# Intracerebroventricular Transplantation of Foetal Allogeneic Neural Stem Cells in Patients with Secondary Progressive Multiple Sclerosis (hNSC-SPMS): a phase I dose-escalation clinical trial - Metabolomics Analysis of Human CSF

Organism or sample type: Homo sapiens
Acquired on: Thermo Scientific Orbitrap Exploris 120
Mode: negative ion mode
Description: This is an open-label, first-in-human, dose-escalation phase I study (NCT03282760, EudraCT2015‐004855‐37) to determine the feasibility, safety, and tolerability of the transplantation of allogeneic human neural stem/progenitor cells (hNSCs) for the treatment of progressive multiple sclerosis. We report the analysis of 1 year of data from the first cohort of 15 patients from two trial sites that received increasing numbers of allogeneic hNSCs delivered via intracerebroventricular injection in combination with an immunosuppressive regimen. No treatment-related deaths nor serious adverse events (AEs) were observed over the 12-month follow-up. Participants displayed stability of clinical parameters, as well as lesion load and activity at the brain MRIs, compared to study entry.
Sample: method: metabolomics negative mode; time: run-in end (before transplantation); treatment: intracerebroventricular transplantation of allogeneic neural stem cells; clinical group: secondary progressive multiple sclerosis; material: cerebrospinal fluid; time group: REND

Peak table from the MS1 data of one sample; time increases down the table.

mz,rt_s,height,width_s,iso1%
640.9358,47,2.1e5,4,-
659.9525,47,9.3e5,6,-
652.9442,47,5.8e5,6,-
908.9179,47,4.4e5,6,-
623.9232,47,4.0e5,6,-
774.9417,47,3.6e5,6,-
615.9898,47,3.2e5,7,-
758.9086,47,3.0e5,4,-
599.9342,47,2.3e5,3,-
678.9224,47,2.2e5,2,-
713.4362,47,1.8e5,2,-
750.8936,47,1.8e5,2,-
551.9531,47,1.8e5,2,-
722.4614,47,1.6e5,2,130
592.0283,47,1.3e5,2,-
596.9200,47,1.3e5,2,-
786.9221,47,1.2e6,6,-
762.9609,47,1.2e6,6,-
606.9705,47,9.7e5,6,-
545.9727,47,9.6e5,6,-
586.9742,47,9.4e5,6,-
627.9758,47,7.9e5,3,-
610.9353,47,7.8e5,6,-
651.9371,47,7.8e5,6,-
692.9384,47,7.5e5,6,-
700.9541,47,6.7e5,5,-
485.0032,47,6.6e5,4,-
508.9645,47,6.4e5,7,-
575.9970,47,6.0e5,8,-
733.9403,47,5.1e5,5,57
673.9503,47,4.9e5,6,-
668.9771,47,4.8e5,3,-
620.9680,47,4.7e5,4,-
738.9133,47,3.8e5,6,46
794.9382,47,3.8e5,4,-
227.1014,47,3.7e5,3,-
647.9436,47,3.5e5,6,-
827.9221,47,3.4e5,6,-
587.4759,47,3.1e5,5,-
566.4706,47,3.0e5,6,-
672.9709,47,2.8e5,7,-
594.9611,47,2.6e5,6,-
700.9254,47,2.4e5,4,-
494.9488,47,2.4e5,8,-
649.0096,47,2.3e5,4,-
633.4503,47,2.3e5,5,-
820.9166,47,2.2e5,7,-
709.9789,47,2.2e5,2,-
755.9531,47,2.2e5,6,-
842.8884,47,2.2e5,6,-
720.8933,47,2.1e5,6,-
701.4557,47,2.1e5,5,-
860.9951,47,1.9e5,1,-
538.0202,47,1.9e5,2,-
900.9295,47,1.9e5,2,-
665.4271,47,1.6e5,3,-
856.9449,47,1.5e5,2,-
855.9093,47,1.5e5,1,-
93.0207,47,1.4e5,9,-
676.9641,47,1.3e5,1,-
225.0245,47,1.3e5,3,-
73.0295,47,1.3e5,68,-
639.9564,47,9.8e5,6,-
632.9488,47,6.7e5,6,-
721.9585,47,5.9e5,5,35
644.9289,47,4.6e5,6,55
753.9363,47,4.4e5,4,-
714.9518,47,4.2e5,3,48
658.0002,47,3.4e5,3,-
681.4593,47,3.3e5,4,-
640.4580,47,3.1e5,6,-
553.9882,47,2.9e5,6,-
659.9246,47,2.8e5,6,-
818.8994,47,2.7e5,5,-
688.9453,47,2.6e5,5,-
779.9145,47,2.5e5,6,-
634.0387,47,2.5e5,2,-
806.9867,47,2.5e5,2,-
611.4372,47,2.1e5,5,-
734.4417,47,2.0e5,5,143
720.9214,47,2.0e5,4,-
689.9527,47,2.0e5,2,-
880.9062,47,1.7e5,3,-
903.0057,47,1.6e5,1,-
966.9016,47,1.4e5,2,-
868.9250,48,8.5e5,6,-
573.9558,48,3.9e5,5,-
661.9696,48,3.8e5,2,-
626.9376,48,3.7e5,5,-
679.9198,48,2.4e5,5,-
702.9712,48,2.0e5,1,-
852.8922,48,1.8e5,2,-
618.9227,48,2.8e5,5,-
778.9349,48,2.7e5,3,-
741.9272,48,2.5e5,6,-
708.9410,48,2.0e5,5,-
691.9015,48,2.0e5,5,-
195.1067,48,2.0e5,2,-
536.9192,48,1.4e5,4,-
658.9554,48,1.4e5,4,-
616.9443,48,1.4e5,3,-
510.9800,48,1.3e5,3,-
509.9677,48,1.2e5,1,-
576.9518,48,2.6e5,8,-
638.9186,48,2.3e5,2,-
255.1074,48,1.6e5,2,-
796.8676,48,1.3e5,1,-
744.8546,48,1.3e5,1,-
589.9009,48,9.9e4,1,-
156.9909,49,5.6e5,9,-
540.9129,49,5.5e5,7,-
532.9257,49,2.9e5,7,-
518.9100,49,1.5e5,1,-
752.8413,49,1.5e5,2,-
346.9738,49,1.3e5,1,-
600.9133,49,1.3e5,2,-
330.9426,49,1.3e5,2,-
648.8930,49,1.2e5,1,-
792.8340,49,9.2e4,2,-
196.9834,49,8.2e4,4,-
142.9752,49,8.0e4,3,-
572.8899,49,7.7e4,1,-
434.9486,49,1.2e6,8,10
215.0328,49,7.8e5,1,-
474.9411,49,6.8e5,8,-
344.9582,49,4.7e5,8,-
420.9330,49,3.8e5,3,-
384.9507,49,3.6e5,2,-
646.8774,49,3.4e5,7,-
217.0298,49,2.6e5,1,-
526.8973,49,2.3e5,2,-
94.9806,49,2.3e5,2,-
556.8867,49,2.2e5,2,-
490.9151,49,2.1e5,2,-
710.8308,49,1.6e5,1,-
173.0092,49,1.5e5,1,-
370.9350,49,1.4e5,2,-
714.8643,49,1.3e5,1,-
702.8437,49,1.3e5,2,-
550.8580,49,1.3e5,2,-
596.8793,49,1.2e5,1,-
100.9336,49,1.2e5,2,-
533.9050,49,1.1e5,1,-
114.9803,49,1.1e5,4,-
218.9499,49,1.1e5,4,-
566.8900,49,1.0e5,1,-
768.8148,49,8.1e4,1,-
129.0192,49,7.6e4,2,-
840.7562,49,6.8e4,2,-
392.9380,49,8.8e5,3,-
564.8741,49,4.1e5,2,-
498.9024,49,3.9e5,2,-
302.9477,49,3.4e5,3,-
460.9254,49,3.4e5,2,-
173.1044,49,3.2e5,5,-
588.8354,49,3.1e5,2,-
368.9194,49,2.8e5,3,-
670.8383,49,2.5e5,2,-
450.9227,49,2.4e5,2,-
604.8666,49,2.3e5,2,-
628.8279,49,2.1e5,2,-
474.8838,49,1.8e5,3,-
580.8479,49,1.7e5,2,-
694.7995,49,1.6e5,2,-
326.9663,49,1.5e5,2,-
248.9394,49,1.4e5,3,-
734.7921,49,1.4e5,2,-
452.9381,49,1.4e5,2,-
514.8761,49,1.4e5,2,-
662.8518,49,1.3e5,2,-
776.8021,49,1.3e5,2,-
632.8613,49,1.2e5,2,-
208.9859,49,1.2e5,1,-
644.8019,49,1.2e5,1,-
686.8125,49,1.1e5,2,-
620.8405,49,1.0e5,2,-
734.7348,49,9.8e4,2,-
340.9455,49,9.4e4,2,-
492.9064,49,9.3e4,2,-
792.7757,49,9.1e4,2,-
882.7669,49,8.7e4,1,-
574.8194,49,8.5e4,1,-
898.7411,49,8.2e4,1,-
488.9205,49,7.9e4,2,-
198.9627,49,7.6e4,5,-
104.9539,49,7.6e4,2,-
352.9454,50,1.3e6,3,8
100.9856,50,7.0e5,12,-
272.9581,50,6.2e5,3,-
458.9098,50,5.7e5,3,-
190.9550,50,5.1e5,4,-
612.7965,50,2.7e5,2,-
408.9120,50,2.2e5,2,-
498.8451,50,1.7e5,2,-
432.8732,50,1.5e5,2,-
628.7706,50,1.3e5,2,-
410.9039,50,1.2e5,3,-
750.7660,50,1.1e5,2,-
450.8966,50,9.5e4,3,-
436.9070,50,9.5e4,2,-
